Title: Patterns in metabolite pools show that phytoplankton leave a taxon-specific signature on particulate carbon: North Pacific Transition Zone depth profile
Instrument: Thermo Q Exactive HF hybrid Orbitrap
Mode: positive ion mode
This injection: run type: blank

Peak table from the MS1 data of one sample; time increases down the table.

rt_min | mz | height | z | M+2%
7.19 | 249.185 | 4.3e4 | - | -
7.19 | 122.097 | 4.1e4 | - | -
7.19 | 561.700 | 4.1e4 | - | -
7.19 | 210.076 | 3.9e4 | - | -
7.19 | 288.290 | 3.8e4 | - | -
7.19 | 243.134 | 3.5e4 | - | -
7.19 | 240.171 | 3.3e4 | - | -
7.19 | 193.144 | 3.3e4 | - | -
7.21 | 95.086 | 4.0e4 | - | -
7.22 | 213.094 | 2.0e5 | - | -
7.22 | 226.108 | 4.3e4 | - | -
7.22 | 446.665 | 3.8e4 | - | -
7.22 | 167.101 | 3.7e4 | - | -
7.22 | 695.323 | 3.4e4 | - | -
7.24 | 227.511 | 7.6e4 | - | -
7.24 | 60.082 | 5.5e4 | - | -
7.24 | 186.160 | 3.9e4 | - | -
7.25 | 98.097 | 4.4e4 | - | -
7.25 | 285.030 | 4.2e4 | - | -
7.25 | 332.185 | 4.1e4 | - | -
7.27 | 136.087 | 2.3e5 | - | -
7.27 | 214.127 | 6.6e4 | - | -
7.27 | 100.059 | 4.7e4 | - | -
7.27 | 142.123 | 4.5e4 | - | -
7.27 | 192.124 | 4.4e4 | - | -
7.27 | 105.045 | 4.3e4 | - | -
7.27 | 166.117 | 4.1e4 | - | -
7.27 | 107.049 | 3.8e4 | - | -
7.27 | 222.149 | 3.7e4 | - | -
7.28 | 282.119 | 7.2e4 | - | -
7.28 | 236.910 | 5.3e4 | - | -
7.30 | 118.418 | 2.0e5 | - | -
7.30 | 132.965 | 8.2e4 | - | -
7.30 | 227.103 | 7.4e4 | - | -
7.30 | 96.058 | 6.3e4 | - | -
7.31 | 266.223 | 1.0e5 | - | -
7.31 | 340.619 | 8.2e4 | - | -
7.31 | 128.954 | 7.8e4 | - | -
7.31 | 350.612 | 5.2e4 | - | -
7.33 | 405.200 | 7.3e4 | - | -
